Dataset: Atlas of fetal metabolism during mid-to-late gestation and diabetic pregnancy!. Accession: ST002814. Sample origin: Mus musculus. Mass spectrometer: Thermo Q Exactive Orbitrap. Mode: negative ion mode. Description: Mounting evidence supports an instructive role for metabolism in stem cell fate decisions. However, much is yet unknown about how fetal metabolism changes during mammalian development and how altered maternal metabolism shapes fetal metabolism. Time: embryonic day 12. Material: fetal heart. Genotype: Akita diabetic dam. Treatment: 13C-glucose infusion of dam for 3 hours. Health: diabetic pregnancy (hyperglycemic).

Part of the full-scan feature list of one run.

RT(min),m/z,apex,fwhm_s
10.26,180.0042,1.7e4,17
10.26,390.9810,1.7e4,14
10.26,258.8915,1.6e4,14
10.26,166.9564,1.4e4,17
10.26,210.9913,1.4e4,14
10.26,245.0665,1.3e4,21
10.31,165.0395,1.5e5,23
10.31,236.0231,1.2e5,17
10.31,313.0038,4.1e4,30
10.31,139.0389,2.3e4,14
10.31,298.9628,1.7e4,17
10.31,206.0314,1.6e4,14
10.31,250.0218,1.3e4,14
10.37,156.0040,1.7e5,20
10.37,262.9532,9.3e4,20
10.37,182.9565,9.1e4,107
10.37,353.0042,9.1e4,17
10.37,182.9552,8.7e4,202
10.37,655.1094,6.8e4,17
10.37,88.9950,6.2e4,10
10.37,112.0140,5.3e4,20
10.37,807.0978,5.3e4,13
10.37,569.5509,5.0e4,20
10.37,753.0824,4.5e4,20
10.37,682.1111,3.8e4,13
10.37,182.9795,2.8e4,23
10.37,184.9519,2.7e4,328
10.37,182.9463,2.7e4,30
10.37,671.0761,2.1e4,17
10.37,234.0040,2.1e4,13
10.37,123.9009,1.9e4,108
10.37,254.9815,1.8e4,17
10.37,618.5391,1.7e4,17
10.37,142.9797,1.7e4,40
10.37,185.0809,1.7e4,344
10.37,780.5891,1.5e4,13
10.43,731.1007,2.7e5,23
10.43,588.0743,1.9e5,20
10.43,306.0667,1.5e5,17
10.43,209.9753,1.1e5,17
10.43,667.0639,1.0e5,17
10.43,649.0942,8.9e4,20
10.43,88.9968,8.9e4,10
10.43,208.9461,6.9e4,20
10.43,201.0398,5.6e4,20
10.43,320.0619,5.0e4,20
10.43,244.9521,4.9e4,17
10.43,747.0692,4.9e4,23
10.43,304.5528,4.8e4,20
10.43,822.2329,4.1e4,13
10.43,132.9938,3.8e4,17
10.43,89.0091,3.6e4,13
10.43,739.0866,3.6e4,13
10.43,293.5338,3.5e4,13
10.43,630.1180,3.5e4,13
10.43,465.9815,3.4e4,23
10.43,182.9294,3.0e4,94
10.43,184.9522,3.0e4,73
10.43,690.0969,2.8e4,13
10.43,198.0148,2.7e4,27
10.43,70.3485,2.6e4,13
10.43,213.0149,2.5e4,30
10.43,88.9909,2.4e4,13
10.43,851.0600,2.2e4,13
10.43,152.7873,2.2e4,13
10.43,154.0247,2.1e4,17
10.43,920.2056,2.1e4,17
10.43,159.0654,1.8e4,348
10.43,228.2045,1.4e4,341
10.43,99.0060,1.3e4,40
10.43,221.1817,1.2e4,23
10.48,288.9495,2.9e5,20
10.48,169.9842,2.2e5,16
10.48,200.9646,2.0e5,17
10.48,610.1124,1.8e5,17
10.48,110.9687,1.3e5,17
10.48,270.9390,1.0e5,20
10.48,182.9913,8.9e4,111
10.48,228.9206,7.4e4,27
10.48,287.9531,7.0e4,20
10.48,366.9264,5.7e4,27
10.48,611.1957,5.6e4,17
10.48,256.9703,5.0e4,13
10.48,128.9668,4.0e4,13
10.48,300.0757,3.9e4,17
10.48,720.1081,3.6e4,17
10.48,144.9444,3.5e4,17
10.48,289.9490,3.4e4,17
10.48,348.9161,3.0e4,17
10.48,198.0038,2.6e4,33
10.48,150.9613,2.6e4,17
10.48,189.0398,2.4e4,13
10.48,230.9285,1.9e4,13
10.48,211.9713,1.9e4,13
10.48,182.9824,1.9e4,23
10.48,290.9466,1.7e4,13
10.48,155.1068,1.1e4,314
10.54,208.9368,1.4e5,20
10.54,88.9961,9.1e4,16
10.54,261.0727,7.1e4,20
10.54,246.0617,4.5e4,16
10.54,182.9743,3.0e4,335
10.54,203.0554,2.7e4,30
10.54,78.7918,2.6e4,20
10.54,554.1220,2.5e4,16
10.54,769.0928,2.5e4,13
10.54,758.1040,2.5e4,13
10.54,204.9981,1.7e4,27
10.54,143.0114,1.5e4,341
10.59,267.9524,2.0e5,13
10.59,176.9256,8.5e4,10
10.59,282.9529,6.1e4,17
10.59,773.1970,5.1e4,20
10.59,247.0568,3.8e4,20
10.59,344.0289,3.7e4,10
10.59,99.0075,3.2e4,20
10.59,170.9925,2.7e4,17
10.59,186.9548,2.0e4,13
10.59,128.0705,1.5e4,142
10.59,269.2122,1.4e4,327
10.59,113.0596,1.2e4,321
10.65,195.9261,2.4e5,17
10.65,314.8765,2.1e5,13
10.65,336.8583,1.3e5,17
10.65,232.8830,1.2e5,20
10.65,96.9478,1.2e5,10
10.65,254.9035,1.1e5,23
10.65,176.9160,1.1e5,13
10.65,218.9045,9.2e4,17
10.65,97.9582,8.8e4,17
10.65,236.9376,8.6e4,10
10.65,272.9142,7.4e4,23
10.65,96.9619,6.1e4,17
10.65,96.9839,6.1e4,13
10.65,79.9557,5.9e4,20
10.65,330.8415,5.7e4,13
10.65,298.9535,5.3e4,13
10.65,232.8741,4.8e4,13
10.65,330.8510,4.5e4,17
10.65,306.9976,4.3e4,17
10.65,603.9547,3.6e4,13
10.65,427.9953,2.4e4,13
10.65,180.9804,2.2e4,33
10.65,310.0435,1.4e4,13
10.70,174.9365,3.5e5,23
10.70,308.0478,1.4e5,27
10.70,194.8984,1.3e5,13
10.70,96.9702,9.5e4,13
10.70,152.9165,8.0e4,23
10.70,254.8940,7.4e4,13
10.70,580.9269,6.4e4,13
10.70,131.0338,5.8e4,27
10.70,336.8680,5.6e4,23
10.70,96.9331,5.6e4,20
10.70,238.8913,5.5e4,20
10.70,136.9389,5.5e4,23
10.70,406.0142,5.3e4,13
10.70,314.8858,4.2e4,20
10.70,700.8794,3.9e4,13
10.70,134.9148,3.7e4,23
10.70,96.9454,3.6e4,17
10.70,352.8326,3.0e4,13
10.70,395.0873,3.0e4,23
10.70,136.9515,3.0e4,20
10.70,539.9833,2.9e4,13
10.70,218.9436,2.8e4,20
10.70,184.9887,2.7e4,97
10.70,254.8562,2.3e4,17
10.70,238.8785,2.3e4,13
10.70,218.9131,2.1e4,17
10.70,296.9215,2.1e4,17
10.70,175.9363,2.0e4,20
10.70,180.9419,1.9e4,17
10.70,429.2347,1.6e4,17
10.70,352.8420,1.6e4,20
10.70,250.1447,1.5e4,338
10.70,260.8732,1.5e4,17
10.70,367.2347,1.4e4,23
10.70,226.9534,1.2e4,101
10.76,175.0151,2.4e5,17
10.76,251.9615,2.3e5,24
10.76,442.0166,1.7e5,27
10.76,216.9181,1.7e5,30
10.76,130.0215,1.3e5,20
10.76,96.9486,1.2e5,13
10.76,402.9945,8.7e4,24
10.76,485.9704,7.5e4,24
10.76,158.9334,7.2e4,27
10.76,176.0185,6.3e4,17
10.76,602.9092,6.0e4,24
10.76,131.0248,4.9e4,17
10.76,96.9625,4.6e4,20
10.76,314.8957,4.5e4,30
10.76,487.9772,4.2e4,24
10.76,252.9596,2.9e4,20
10.76,275.0173,2.8e4,31
10.76,352.9582,2.6e4,13
10.76,196.8849,2.5e4,13
10.76,158.0084,2.4e4,17
10.76,254.8657,2.4e4,27
10.76,618.8789,2.1e4,17
10.76,196.8935,2.1e4,27
10.76,96.9634,2.1e4,20
10.76,374.8987,2.0e4,17
10.76,330.0296,1.8e4,27
10.76,722.8604,1.7e4,13
10.76,197.0085,1.6e4,27
10.76,222.0151,1.6e4,54
10.76,120.9366,1.5e4,17
10.76,131.0702,1.3e4,314
10.76,294.8960,1.2e4,17
10.81,288.9870,1.9e5,17
10.81,270.9252,1.8e5,20
10.81,85.0282,7.3e4,24
10.81,252.9145,6.1e4,27
10.81,238.9006,5.3e4,24
10.81,348.9023,4.8e4,17
10.81,526.9096,4.0e4,27
10.81,192.9092,3.4e4,24
10.81,184.9314,3.3e4,31
10.81,254.9909,3.3e4,20
10.81,624.8884,2.8e4,21
10.81,336.8775,2.5e4,24
10.81,176.9320,2.3e4,20
10.81,271.9247,2.2e4,17
10.81,86.0235,2.0e4,67
10.81,507.9391,1.9e4,20
10.81,260.8827,1.8e4,20
10.81,86.0315,1.7e4,17
10.81,522.9404,1.6e4,13
10.81,174.9076,1.6e4,20
10.81,640.8622,1.6e4,17
10.81,493.9452,1.4e4,13
10.81,330.8702,1.1e4,31
10.81,355.2349,1.1e4,17
10.87,194.0291,2.8e5,21
10.87,111.0075,1.8e5,24
10.87,294.9932,6.7e4,21
10.87,187.0239,6.4e4,21
10.87,372.9702,5.9e4,14
10.87,112.0108,5.3e4,24
10.87,191.0475,5.0e4,21
10.87,190.9886,4.2e4,17
10.87,417.2351,4.0e4,27
10.87,520.9063,3.6e4,24
10.87,191.0260,2.8e4,24
10.87,111.0187,2.8e4,45
10.87,113.0142,2.5e4,24
10.87,224.9058,2.0e4,21
10.87,310.9682,1.9e4,14
10.87,293.9970,1.9e4,14
10.87,224.0194,1.9e4,24
10.87,212.9887,1.9e4,24
10.87,272.9220,1.8e4,14
10.87,542.8885,1.5e4,24
10.87,463.9988,1.3e4,14
10.87,330.8607,1.2e4,20
10.87,163.0140,1.1e4,14
10.93,209.0085,1.9e5,17
10.93,136.0141,8.6e4,21
10.93,189.0398,5.4e4,21
10.93,155.0087,5.1e4,21
10.93,606.0757,3.1e4,14
10.93,219.0506,2.8e4,17
10.93,237.0249,2.7e4,14
10.93,230.9994,2.5e4,24
10.93,366.0263,2.2e4,17
10.93,213.0008,2.2e4,42
10.93,300.9501,1.8e4,21
10.93,189.1241,1.7e4,14
10.93,96.9651,1.4e4,49
10.93,125.0233,1.1e4,14
10.99,604.0693,9.6e4,21
10.99,262.0567,4.1e4,21
10.99,157.0132,3.8e4,14
10.99,610.0894,3.2e4,14
10.99,607.0791,2.7e4,17
10.99,182.9459,2.6e4,28
10.99,207.0144,2.1e4,34
10.99,190.9924,2.0e4,18
10.99,217.0350,1.9e4,31
10.99,181.0138,1.6e4,14
11.05,338.9884,3.3e5,32
11.05,194.9457,2.0e5,60
11.05,174.9461,1.7e5,74
11.05,341.9986,9.3e4,32
11.05,345.0086,7.3e4,32
11.05,252.9241,5.7e4,60
11.05,254.9129,5.7e4,56
11.05,314.9055,3.0e4,49
11.05,251.0411,2.8e4,25
11.05,234.9133,1.8e4,57
11.05,292.9235,1.6e4,56
11.05,154.0135,1.5e4,14
11.05,244.0458,1.4e4,14
11.05,312.8920,1.1e4,31
11.05,135.0196,1.1e4,25
11.05,173.0445,1.1e4,81
11.11,131.0814,8.9e4,25
11.11,205.0346,6.8e4,25
11.11,176.9352,5.9e4,74
11.11,360.9705,4.1e4,46
11.11,154.9645,3.6e4,21
11.11,182.9797,2.5e4,42
11.11,276.8950,2.0e4,57
11.11,402.0107,1.9e4,32
11.11,428.0160,1.9e4,64
11.11,264.9752,1.8e4,28
11.11,195.9916,1.8e4,35
11.11,458.9481,1.6e4,32
11.11,330.9015,1.5e4,50
11.11,205.0502,1.1e4,14
11.11,145.9488,1.1e4,60
11.16,481.9768,2.7e5,25
11.16,183.0036,1.7e5,21
11.16,139.0138,1.5e5,18
11.16,304.0786,1.2e5,18
11.16,308.0574,1.1e5,98
11.16,251.4695,8.0e4,28
11.16,503.9436,4.8e4,28
11.16,503.9599,2.1e4,28
11.16,203.0189,2.0e4,28
11.16,168.9902,2.0e4,32
11.16,260.4750,1.8e4,18
11.16,167.9433,1.7e4,77
11.16,150.9696,1.6e4,14
11.16,525.9256,1.3e4,18
11.16,187.1196,1.3e4,18
11.16,363.9806,1.2e4,25
11.16,232.9024,1.2e4,28
11.16,579.9536,1.2e4,18
11.16,95.0238,1.1e4,18
11.22,158.9430,1.3e5,74
11.22,216.9278,1.2e5,87
11.22,152.9260,8.5e4,74
11.22,136.9610,8.5e4,80
11.22,139.9978,6.9e4,21
11.22,182.8973,5.6e4,62
11.22,462.0667,4.2e4,14
11.22,254.8752,2.3e4,67
11.22,184.8935,1.9e4,55
11.22,230.5295,1.8e4,14
11.22,336.8874,1.8e4,46
11.22,406.0342,1.3e4,35
11.22,191.0492,1.3e4,25
11.22,123.9454,1.1e4,39
11.28,260.8922,3.1e4,57
11.28,174.9171,2.9e4,74
11.28,220.8992,2.3e4,60
11.28,368.9990,1.9e4,28
11.28,207.0039,1.7e4,56
11.28,274.9063,1.1e4,46
11.34,161.0082,3.0e5,18
11.34,118.9504,1.3e5,98
11.34,422.0874,1.2e5,18
11.34,182.9557,8.2e4,84
11.34,286.0131,5.0e4,71
11.34,238.9101,4.0e4,57
11.34,258.8915,3.7e4,60
11.34,159.1129,2.9e4,25
11.34,240.8896,2.2e4,64
11.34,304.0608,2.0e4,14
11.34,307.9950,1.9e4,64
11.34,238.8972,1.8e4,49
11.34,210.9170,1.6e4,57
11.34,330.0393,1.5e4,77
11.34,279.0727,1.4e4,18
11.34,294.8678,1.4e4,57
11.34,216.9152,1.2e4,46
11.40,182.9373,8.9e4,35
11.40,192.9189,8.0e4,67
11.40,136.9485,7.2e4,71
11.40,224.9153,6.8e4,64
11.40,196.9282,4.7e4,67
11.40,264.9083,2.1e4,57
11.40,134.9243,2.0e4,71
11.40,236.9211,1.8e4,60
11.40,242.9137,1.5e4,60
11.40,464.0976,1.3e4,18
11.40,141.9653,1.1e4,53
11.40,276.8662,1.1e4,32
11.40,214.9332,1.1e4,39
11.46,176.9412,6.8e4,67
11.46,198.0149,6.2e4,22
11.46,180.9514,3.8e4,94
11.46,126.0297,2.5e4,22
11.46,182.9766,1.9e4,308
11.46,280.8732,1.7e4,57
11.46,184.0605,1.5e4,154
11.46,189.0036,1.5e4,14
11.46,170.0814,1.3e4,325
11.46,305.9944,1.3e4,57
11.46,180.0041,1.2e4,14
11.46,278.8901,1.2e4,46
11.46,153.0660,1.1e4,14
11.52,116.9818,2.8e4,29
11.52,246.9296,2.3e4,53
11.52,214.9390,1.7e4,67
11.52,156.0292,1.5e4,32
11.52,282.9062,1.4e4,46
